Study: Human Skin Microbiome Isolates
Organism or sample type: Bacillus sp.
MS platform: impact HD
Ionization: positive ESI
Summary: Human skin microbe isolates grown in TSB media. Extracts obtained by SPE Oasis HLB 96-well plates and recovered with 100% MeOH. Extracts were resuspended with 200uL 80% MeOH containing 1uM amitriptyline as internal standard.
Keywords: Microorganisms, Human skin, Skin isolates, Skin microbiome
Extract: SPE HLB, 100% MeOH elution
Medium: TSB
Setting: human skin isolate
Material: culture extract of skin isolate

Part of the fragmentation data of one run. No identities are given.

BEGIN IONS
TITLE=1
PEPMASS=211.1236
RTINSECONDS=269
68.010 41
70.026 565
72.005 100
86.061 202
98.026 546
110.028 110
111.995 78
114.059 324
125.042 75
126.096 44
127.057 69
130.972 48
135.000 47
137.041 42
138.099 601
148.984 86
150.040 71
153.040 209
154.047 999
155.053 94
155.127 129
167.889 41
183.127 318
194.099 41
211.124 728
END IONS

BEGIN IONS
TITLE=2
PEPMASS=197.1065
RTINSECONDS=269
70.026 571
72.042 174
98.026 576
98.941 65
99.030 74
100.043 158
110.025 45
124.081 483
126.013 65
132.931 60
134.965 43
137.041 48
141.111 117
152.080 55
153.039 134
154.048 999
155.051 51
169.109 259
180.079 52
195.094 65
197.106 315
END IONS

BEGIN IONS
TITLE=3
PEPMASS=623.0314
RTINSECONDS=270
125.962 39
269.920 47
287.934 50
289.929 76
290.913 44
291.925 42
311.935 39
329.946 49
331.942 121
333.939 48
351.950 102
352.935 36
353.945 49
373.954 51
391.967 38
393.963 252
395.959 53
413.969 149
415.966 146
455.982 200
457.978 58
475.989 240
477.984 397
540.003 999
541.005 94
558.014 327
559.015 35
623.031 782
END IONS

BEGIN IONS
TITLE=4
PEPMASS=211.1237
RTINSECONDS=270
69.030 66
70.027 610
72.005 173
83.978 58
86.059 200
92.984 142
98.026 896
99.028 74
110.028 75
111.997 171
112.960 76
114.059 401
121.002 75
125.042 121
127.058 113
128.040 59
130.971 92
137.042 59
138.099 999
139.103 54
141.074 92
152.044 55
153.038 171
154.048 847
155.055 66
155.130 146
166.094 65
169.051 75
183.126 370
194.093 79
211.124 841
END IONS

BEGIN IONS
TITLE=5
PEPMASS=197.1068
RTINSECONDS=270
70.026 410
72.043 201
92.984 88
98.026 585
98.940 51
100.041 115
111.996 119
112.959 59
112.998 45
124.081 610
125.040 70
130.970 46
137.044 47
141.110 243
152.079 59
153.038 143
154.047 999
155.051 63
169.109 395
170.113 54
180.078 76
195.092 48
197.107 468
END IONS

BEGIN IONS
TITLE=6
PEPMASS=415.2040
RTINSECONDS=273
91.018 33
103.020 26
104.028 11
107.053 106
117.039 18
119.055 999
120.058 100
133.037 26
135.052 126
136.054 21
145.072 10
END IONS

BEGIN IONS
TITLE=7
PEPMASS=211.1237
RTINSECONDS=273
69.031 47
70.026 593
72.006 185
86.060 252
98.026 999
110.029 65
114.060 382
121.002 84
122.990 49
126.047 57
130.972 98
134.030 67
135.002 47
138.100 450
139.105 65
148.985 110
153.038 157
154.047 863
155.125 67
166.098 91
183.125 385
194.094 72
197.107 55
209.107 52
211.123 814
END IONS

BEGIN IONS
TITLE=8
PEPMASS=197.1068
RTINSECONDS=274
70.026 360
72.044 82
82.943 49
95.014 352
98.026 648
98.940 80
100.042 94
105.013 93
110.028 52
111.995 53
120.998 302
124.081 551
132.930 66
137.045 87
141.111 249
149.035 55
149.078 63
152.084 48
153.040 204
154.048 999
155.051 106
169.109 314
170.113 54
195.090 84
197.107 417
END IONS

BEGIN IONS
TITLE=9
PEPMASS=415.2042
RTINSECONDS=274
91.018 56
107.053 137
108.056 21
117.040 29
119.055 999
120.057 140
133.033 16
135.051 158
136.050 29
148.986 34
197.106 19
END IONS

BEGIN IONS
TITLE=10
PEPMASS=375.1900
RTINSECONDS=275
126.991 16
130.972 17
138.993 20
149.070 11
150.995 13
153.011 16
154.990 55
162.080 13
179.029 87
180.034 15
194.054 21
195.062 48
211.058 204
212.063 33
287.096 33
302.122 63
303.121 16
315.129 21
319.124 112
320.128 21
343.162 654
344.166 193
345.163 37
358.186 999
359.189 265
360.187 57
375.190 978
END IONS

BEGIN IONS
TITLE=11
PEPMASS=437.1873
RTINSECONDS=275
70.026 9
84.043 7
130.971 8
148.985 12
167.000 5
191.002 5
191.162 6
229.045 6
303.105 20
304.108 6
343.157 7
358.181 6
375.191 24
397.172 245
398.177 59
399.170 12
415.184 42
416.188 13
435.270 10
437.186 999
END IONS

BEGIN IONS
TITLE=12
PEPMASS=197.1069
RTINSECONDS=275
70.026 570
72.043 95
95.015 234
98.027 414
98.944 82
100.041 147
116.956 49
120.997 187
124.081 419
137.042 113
141.111 148
149.030 48
152.080 96
153.040 200
154.048 999
155.049 57
169.108 365
180.079 78
197.106 547
END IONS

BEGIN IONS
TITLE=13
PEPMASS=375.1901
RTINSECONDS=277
112.958 13
126.992 17
130.972 44
138.992 23
148.985 42
149.070 11
154.990 49
162.079 10
166.999 18
179.028 78
180.031 11
194.053 29
195.061 77
197.040 15
211.059 238
212.064 31
223.029 28
287.096 47
302.120 83
303.124 23
315.125 24
316.130 10
319.123 103
320.127 33
321.126 11
343.161 676
344.166 181
345.164 42
358.186 939
359.189 267
360.186 64
375.189 999
END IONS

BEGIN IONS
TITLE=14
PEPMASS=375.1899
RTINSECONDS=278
126.990 32
130.972 62
131.975 10
138.992 33
147.054 13
148.985 28
149.070 16
150.992 11
153.011 22
154.990 69
161.070 14
166.999 43
179.028 111
180.032 18
193.045 18
194.053 28
195.060 49
211.059 223
212.061 33
213.059 10
223.031 38
287.097 40
288.099 11
302.121 80
303.124 21
315.130 40
319.126 107
320.129 35
343.162 744
344.166 218
345.163 56
358.187 910
359.190 263
360.186 72
361.189 10
375.190 999
END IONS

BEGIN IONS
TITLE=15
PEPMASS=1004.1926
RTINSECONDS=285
112.959 51
150.982 90
167.062 49
184.083 57
212.082 143
230.060 68
248.092 57
309.103 51
327.132 94
344.149 999
345.145 107
346.143 76
509.173 52
608.238 73
644.259 99
1004.202 66
END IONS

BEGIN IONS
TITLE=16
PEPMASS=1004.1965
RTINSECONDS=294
130.976 36
168.993 44
184.086 33
212.083 200
213.067 34
230.061 41
247.085 67
310.091 37
327.118 220
328.122 72
344.146 999
345.148 100
346.146 56
398.168 33
473.195 43
481.171 34
509.159 63
627.238 33
644.261 50
645.268 33
884.458 33
998.197 34
1004.197 61
END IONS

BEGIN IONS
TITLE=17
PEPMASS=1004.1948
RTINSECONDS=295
133.031 52
150.982 42
168.994 41
172.053 39
185.010 30
212.083 191
247.087 48
310.090 43
326.134 50
327.115 186
344.146 999
345.144 102
362.089 33
509.171 96
530.218 41
644.265 60
717.291 35
1004.203 61
END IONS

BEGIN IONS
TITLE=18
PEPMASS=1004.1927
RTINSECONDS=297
70.026 68
120.050 85
133.030 36
168.992 34
184.084 35
187.053 34
212.082 198
213.084 34
230.061 72
247.084 110
299.119 29
326.130 32
327.119 170
344.079 33
344.145 999
345.149 125
346.152 38
362.086 36
481.172 36
509.169 99
644.256 95
645.253 54
1004.205 42
END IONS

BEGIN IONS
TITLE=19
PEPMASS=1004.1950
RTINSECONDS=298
70.027 25
130.972 38
150.980 59
184.083 28
212.084 133
230.057 38
247.087 53
327.121 156
328.120 27
344.091 26
344.146 999
345.145 122
346.154 30
362.089 33
455.186 32
509.170 58
510.179 29
627.226 28
644.271 94
645.255 26
890.128 24
911.022 24
998.201 28
1004.190 57
END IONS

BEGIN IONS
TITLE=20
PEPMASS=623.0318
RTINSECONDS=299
125.962 42
269.922 43
289.929 66
290.913 45
291.925 41
331.943 134
333.939 38
351.949 96
353.946 51
373.957 42
393.963 224
395.959 40
413.970 140
415.965 132
455.982 207
457.978 57
475.989 220
477.984 374
540.004 999
541.005 92
558.014 343
623.031 858
END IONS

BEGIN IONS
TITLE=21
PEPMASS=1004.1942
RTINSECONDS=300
120.050 34
129.075 28
133.033 32
168.995 45
187.010 35
212.085 146
213.072 32
247.089 44
327.119 148
328.112 24
344.147 999
345.149 145
362.085 32
509.170 65
512.203 33
531.222 24
644.263 43
915.038 25
1004.209 70
END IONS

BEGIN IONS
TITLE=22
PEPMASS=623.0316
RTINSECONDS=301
125.962 36
247.915 36
269.921 47
287.932 43
289.929 85
290.912 53
291.926 38
311.935 45
329.947 55
331.943 142
333.937 46
349.954 35
351.949 102
352.935 41
353.946 49
373.957 48
393.962 269
395.957 58
413.970 161
415.964 144
455.982 210
457.977 68
475.989 249
477.985 388
478.980 34
540.003 999
541.005 110
558.014 346
623.031 812
END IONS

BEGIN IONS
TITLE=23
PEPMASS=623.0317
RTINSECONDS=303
125.961 42
269.921 52
287.934 41
289.929 77
290.915 50
291.924 49
311.936 41
329.947 43
331.943 136
333.940 36
349.953 38
351.950 102
353.947 52
373.955 42
393.963 264
395.959 43
413.969 154
415.966 154
455.983 215
457.976 62
475.989 233
477.985 395
478.979 39
540.003 999
541.005 90
558.015 335
559.018 37
623.031 753
END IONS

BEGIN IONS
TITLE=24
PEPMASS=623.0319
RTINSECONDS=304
125.962 40
269.921 49
274.917 35
287.933 42
289.929 87
290.914 52
291.926 45
309.938 35
311.936 35
329.946 40
331.943 143
333.938 45
351.950 86
352.935 35
353.946 58
373.955 48
391.968 34
393.963 265
395.958 50
413.970 162
415.965 135
455.982 216
457.979 70
475.989 254
477.985 392
478.979 34
540.004 999
541.007 99
558.016 321
623.032 768
END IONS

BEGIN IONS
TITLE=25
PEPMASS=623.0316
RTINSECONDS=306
125.962 40
267.925 34
269.922 46
274.917 34
287.933 49
289.929 80
290.913 47
291.924 46
309.938 33
311.936 38
329.947 43
331.943 141
333.936 42
351.949 95
353.946 39
373.955 51
393.962 243
395.958 41
413.968 167
415.964 152
455.983 197
457.979 79
475.989 236
477.984 393
540.003 999
541.006 90
558.015 330
559.017 35
623.031 748
END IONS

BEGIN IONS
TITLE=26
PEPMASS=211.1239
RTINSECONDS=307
69.015 57
70.026 384
72.005 76
72.043 57
83.979 55
84.043 69
86.063 217
98.026 999
113.039 68
114.059 264
125.038 53
126.016 56
127.055 99
130.972 102
138.099 969
153.039 67
154.046 865
155.128 92
183.125 352
187.098 59
194.094 84
211.124 611
END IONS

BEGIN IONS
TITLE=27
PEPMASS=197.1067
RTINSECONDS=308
70.026 407
72.041 202
92.985 77
98.027 432
100.042 301
111.994 64
124.082 512
126.012 74
137.042 72
141.111 76
148.983 54
152.079 55
153.038 127
154.047 999
155.049 88
169.108 250
180.080 56
197.105 221
END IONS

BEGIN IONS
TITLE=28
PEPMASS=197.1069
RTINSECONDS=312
70.026 319
72.043 135
98.025 473
100.040 97
110.030 47
124.083 305
125.042 47
137.042 51
141.110 150
153.039 172
154.047 999
169.109 256
180.079 45
197.107 349
END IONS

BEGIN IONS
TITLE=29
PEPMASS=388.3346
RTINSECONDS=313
71.048 64
114.060 102
120.050 50
130.972 101
132.073 837
148.985 92
150.086 50
166.997 73
283.249 999
284.188 47
284.252 376
388.334 154
END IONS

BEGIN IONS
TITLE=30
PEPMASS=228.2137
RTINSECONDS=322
88.038 83
102.058 104
125.040 54
130.971 44
181.075 121
228.214 999
END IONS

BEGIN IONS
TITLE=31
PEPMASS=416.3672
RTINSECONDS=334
119.058 55
130.972 58
283.250 999
284.252 201
297.266 905
298.271 276
416.367 120
END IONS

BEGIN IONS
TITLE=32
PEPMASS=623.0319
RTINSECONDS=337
125.962 49
269.922 50
287.935 36
289.929 74
290.915 53
291.926 36
311.935 41
329.946 46
331.943 118
333.938 39
349.954 43
351.949 90
353.946 48
373.955 51
393.962 241
395.959 46
413.969 184
415.965 146
455.982 206
457.978 76
475.989 250
477.984 377
540.003 999
541.007 85
558.014 341
559.015 37
623.032 798
END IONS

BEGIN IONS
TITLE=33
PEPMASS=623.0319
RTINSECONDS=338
125.962 44
269.921 40
274.917 34
287.934 48
289.931 75
290.913 43
291.925 40
311.934 37
329.948 36
331.942 138
333.939 38
349.954 33
351.950 94
353.946 60
373.956 55
391.968 40
393.962 259
395.958 39
413.970 152
415.966 132
455.981 188
457.979 69
475.988 230
477.985 387
478.983 39
540.004 999
541.006 86
558.015 316
559.018 35
623.031 735
END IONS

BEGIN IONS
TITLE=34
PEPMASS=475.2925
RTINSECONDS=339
174.990 17
251.030 999
252.032 158
253.036 26
307.096 942
308.099 221
309.104 13
325.111 15
363.162 869
364.165 184
365.168 14
381.171 14
419.225 50
420.227 13
END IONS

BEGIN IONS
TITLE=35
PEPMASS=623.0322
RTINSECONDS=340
125.961 43
269.921 40
287.934 38
289.930 86
290.914 50
291.925 54
329.947 42
331.943 118
333.939 39
349.954 37
351.950 115
353.946 39
373.954 47
393.963 242
395.957 49
413.970 160
415.966 135
455.983 197
457.977 63
475.990 226
477.985 392
540.004 999
541.007 93
558.015 337
559.017 36
623.031 766
END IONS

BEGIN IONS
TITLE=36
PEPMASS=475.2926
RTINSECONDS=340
147.090 19
174.993 18
251.030 999
252.033 173
253.036 27
269.041 37
270.045 10
307.096 943
308.100 185
309.102 19
325.108 27
363.162 673
364.165 154
365.173 15
419.224 41
420.235 12
END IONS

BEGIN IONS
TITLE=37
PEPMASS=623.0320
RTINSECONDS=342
125.962 40
269.923 48
287.933 46
289.929 76
290.915 52
291.925 55
329.947 46
331.943 117
333.938 40
351.949 98
353.946 46
373.955 41
393.963 265
395.958 50
413.971 147
415.966 158
455.982 219
457.977 61
475.989 258
477.985 410
478.983 41
540.004 999
541.005 101
558.015 319
623.032 769
END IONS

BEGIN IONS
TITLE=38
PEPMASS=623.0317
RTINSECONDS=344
269.921 41
287.934 44
289.929 68
290.914 45
329.948 37
331.943 121
351.949 83
353.946 49
373.954 43
393.962 221
395.959 45
413.971 145
415.965 122
455.981 208
457.978 58
475.988 202
477.984 385
478.980 39
540.004 999
541.007 88
558.016 318
623.032 834
END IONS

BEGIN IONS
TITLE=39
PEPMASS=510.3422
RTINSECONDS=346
256.247 104
283.247 37
311.282 999
312.285 211
313.283 56
508.301 51
END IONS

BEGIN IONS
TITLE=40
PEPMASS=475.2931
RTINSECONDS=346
251.030 999
252.031 188
307.097 840
308.098 170
311.283 65
363.162 796
364.166 267
365.167 56
419.223 75
459.332 71
473.354 52
END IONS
